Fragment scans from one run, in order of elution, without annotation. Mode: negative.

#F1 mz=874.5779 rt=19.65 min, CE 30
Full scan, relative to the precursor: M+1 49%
87.009=0.09
100.095=0.07
112.986=1.00
162.990=0.06
180.817=0.08
205.808=0.07
350.669=0.08
529.097=0.07
702.442=0.08
792.865=0.08
843.347=0.08

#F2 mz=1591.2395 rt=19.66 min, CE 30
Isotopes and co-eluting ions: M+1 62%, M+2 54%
54.617=0.03
55.169=0.04
59.414=0.03
70.780=0.03
76.951=0.03
78.959=0.45
82.627=0.05
91.808=0.30
97.223=0.04
135.926=0.03
168.043=0.70
188.944=0.04
281.249=0.29
283.262=0.05
470.423=0.04
743.608=1.00
744.609=0.06
928.473=0.04

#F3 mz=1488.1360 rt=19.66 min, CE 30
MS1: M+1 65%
60.905=0.05
63.890=0.05
72.047=0.06
119.965=0.07
167.838=0.06
255.233=0.34
256.300=0.08
281.248=1.00
289.030=0.06
700.532=0.12
874.660=0.07
1010.285=0.08
1182.559=0.08
1199.417=0.09
1425.291=0.10
1476.316=0.08

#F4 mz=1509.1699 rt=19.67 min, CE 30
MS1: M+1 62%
50.110=0.06
60.481=0.08
66.189=0.09
80.523=0.10
87.343=0.08
91.807=0.41
99.198=0.10
188.625=0.09
229.554=0.09
303.233=1.00
338.377=0.10
342.364=0.09
355.784=0.10
464.316=0.13
750.537=0.18
824.302=0.10
1174.200=0.11

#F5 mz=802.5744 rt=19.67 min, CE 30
78.959=0.63
168.043=0.80
279.233=0.02
281.248=0.02
329.249=0.12
743.607=1.00
802.570=0.04

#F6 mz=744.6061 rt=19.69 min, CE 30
56.894=0.10
78.959=1.00
102.076=0.12
168.043=1.00
168.056=0.13
169.047=0.16
193.126=0.13
278.184=0.14
279.233=0.95
280.236=0.99
281.240=0.53
283.265=0.47
284.268=0.30
652.875=0.18
744.602=0.60

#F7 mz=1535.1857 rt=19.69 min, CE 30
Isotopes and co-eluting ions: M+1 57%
50.907=0.19
58.324=0.20
61.663=0.20
69.644=0.22
76.794=0.24
78.925=0.23
78.960=0.24
80.821=0.20
91.807=0.97
98.346=0.24
113.115=0.23
236.294=0.28
329.249=1.00
457.443=0.29
464.310=0.26
535.295=0.28
656.637=0.34
776.557=0.37
1022.379=0.41
1390.055=0.32

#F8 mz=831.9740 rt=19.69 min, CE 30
78.959=0.03
168.043=0.04
281.249=1.00
283.264=0.35
508.344=0.03
772.587=0.24

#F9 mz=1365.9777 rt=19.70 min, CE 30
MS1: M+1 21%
92.951=0.38
166.164=0.44
279.233=1.00
301.935=0.40
323.813=0.44
418.243=0.52

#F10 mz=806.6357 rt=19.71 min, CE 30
78.959=0.06
168.043=0.07
224.070=0.02
255.233=1.00
256.237=0.04
283.264=0.41
508.339=0.03
745.607=0.02
746.570=0.27

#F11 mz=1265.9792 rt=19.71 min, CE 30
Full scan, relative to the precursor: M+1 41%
62.980=0.68
68.911=0.64
232.074=0.77
269.956=0.74
374.960=0.82
425.031=0.88
541.508=0.89
580.944=0.92
834.810=1.00

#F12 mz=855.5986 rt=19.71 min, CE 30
78.959=0.92
96.970=0.03
168.043=1.00
283.264=0.07
303.233=0.05
304.237=0.03
795.640=0.98

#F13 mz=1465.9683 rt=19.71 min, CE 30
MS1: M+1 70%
186.223=0.65
233.877=0.69
248.851=0.63
307.929=0.74
348.976=0.81
514.997=0.79
531.146=0.82
556.052=0.83
583.266=1.00
908.590=0.92
990.428=0.93

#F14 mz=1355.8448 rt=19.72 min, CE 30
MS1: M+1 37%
59.013=1.00
59.975=0.52
59.983=0.62
63.983=0.61
68.966=0.54
106.113=0.60
131.897=0.60
205.939=0.66
391.385=0.77
795.539=0.87
955.469=0.89

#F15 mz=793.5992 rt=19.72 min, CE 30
59.013=0.09
78.959=0.43
140.012=0.15
168.043=0.34
196.038=0.08
231.213=0.03
232.215=0.02
283.264=1.00
284.268=0.51
285.259=0.16
286.262=0.10
329.248=0.57
330.252=0.49
331.264=0.36
480.308=0.06
481.311=0.07
743.608=0.43

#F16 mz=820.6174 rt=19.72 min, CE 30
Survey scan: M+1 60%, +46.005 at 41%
61.082=0.03
61.988=1.00
65.009=0.04
223.191=0.04
257.811=0.04
279.230=0.05
309.280=0.07
331.265=0.18
332.268=0.05
356.054=0.04
578.548=0.04
744.267=0.04

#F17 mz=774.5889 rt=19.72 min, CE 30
59.014=0.10
78.959=0.22
140.012=0.17
196.038=0.16
229.197=0.07
267.269=0.10
281.248=0.03
283.243=0.44
327.233=1.00
328.236=0.05
446.304=0.15
464.315=0.45

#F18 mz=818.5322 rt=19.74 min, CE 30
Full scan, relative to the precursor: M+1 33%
59.013=0.10
78.959=0.14
93.926=0.05
140.011=0.08
152.996=0.09
196.039=0.08
281.248=0.14
303.233=1.00
309.234=0.06
311.295=0.49
327.233=0.26
369.820=0.06
464.316=0.09
541.528=0.07
571.053=0.08
571.204=0.07
750.538=0.40

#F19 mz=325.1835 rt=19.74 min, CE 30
101.135=0.02
112.114=0.02
128.032=0.02
183.012=0.07
238.190=0.02
286.852=0.02
325.184=1.00

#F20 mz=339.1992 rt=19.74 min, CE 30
70.992=0.02
128.967=0.02
183.012=0.06
297.365=0.03
339.200=1.00

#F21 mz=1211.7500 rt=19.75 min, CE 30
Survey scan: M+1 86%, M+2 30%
78.959=0.36
96.970=0.02
152.996=1.00
171.006=0.02
270.885=0.02
279.233=0.58
305.248=0.19
415.227=0.07
433.235=0.13
490.024=0.02
821.995=0.02

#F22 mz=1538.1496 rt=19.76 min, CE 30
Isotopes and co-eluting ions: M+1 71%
72.238=0.05
77.649=0.05
82.723=0.05
88.972=0.05
91.810=0.18
106.616=0.04
115.097=0.05
153.936=0.05
196.039=0.06
259.242=0.07
263.280=0.06
264.505=0.06
303.233=1.00
464.313=0.21
547.440=0.05
605.016=0.06
665.207=0.06
750.553=0.39

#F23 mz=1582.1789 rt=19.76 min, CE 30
50.463=0.04
55.181=0.04
62.682=0.04
91.809=0.18
94.969=0.06
111.454=0.04
214.062=0.04
218.903=0.04
226.508=0.05
241.562=0.04
247.387=0.05
283.265=0.65
284.267=0.17
331.265=1.00
332.268=0.22
337.289=0.04
480.309=0.05
794.564=0.09
795.570=0.08

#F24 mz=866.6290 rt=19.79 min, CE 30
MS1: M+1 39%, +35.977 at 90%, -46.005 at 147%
66.967=0.15
67.034=0.13
78.959=0.35
148.129=0.15
152.996=0.61
192.138=0.15
209.138=0.15
255.235=0.19
268.197=0.15
329.249=1.00
339.327=0.86
443.870=0.14
446.929=0.18
494.361=0.22
593.540=0.18
633.014=0.19
806.607=0.64

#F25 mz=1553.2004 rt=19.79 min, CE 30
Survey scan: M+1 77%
66.326=0.06
91.804=0.08
91.809=0.19
103.339=0.06
120.016=0.07
140.012=0.06
253.384=0.06
283.265=0.66
291.099=0.07
331.265=1.00
560.821=0.08
794.567=0.29

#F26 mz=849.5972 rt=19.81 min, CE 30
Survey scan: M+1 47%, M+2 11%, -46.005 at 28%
61.988=1.00
168.043=0.03
173.881=0.02
281.247=0.03
283.264=0.12
307.264=0.29
308.269=0.16
317.132=0.03
799.606=0.03

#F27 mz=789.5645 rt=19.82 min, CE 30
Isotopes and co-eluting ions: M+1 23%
59.013=0.16
78.959=0.55
96.969=0.10
140.012=0.23
152.995=0.18
168.044=0.13
196.038=0.13
257.872=0.12
279.233=0.79
283.239=0.32
283.269=0.81
327.234=1.00
328.238=0.78
344.037=0.12
478.330=0.35
479.334=0.43
662.264=0.13
729.579=0.15
789.554=0.41

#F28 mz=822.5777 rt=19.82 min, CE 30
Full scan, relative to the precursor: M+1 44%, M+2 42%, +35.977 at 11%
61.988=0.04
108.910=0.05
119.105=0.04
267.788=0.05
279.074=0.05
279.233=0.06
281.248=1.00
282.252=0.16
283.265=0.38
508.338=0.05
772.585=0.15
774.580=0.06

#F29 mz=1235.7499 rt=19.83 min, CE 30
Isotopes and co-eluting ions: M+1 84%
78.959=0.28
152.996=1.00
209.840=0.04
227.737=0.04
279.233=0.40
281.248=0.08
282.319=0.04
592.195=0.05
685.092=0.05
685.213=0.05
901.363=0.05

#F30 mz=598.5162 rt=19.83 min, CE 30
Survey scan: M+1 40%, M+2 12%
61.988=1.00

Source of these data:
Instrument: Thermo Q Exactive Orbitrap
Run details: method: negative mode; run type: pooled QC; chromatography: Reversed phase; Imtakt Cadenza CD-C18 (150 x 2.1mm, 3um); material: Heart; sample source: Heart; genotype: WT
Title: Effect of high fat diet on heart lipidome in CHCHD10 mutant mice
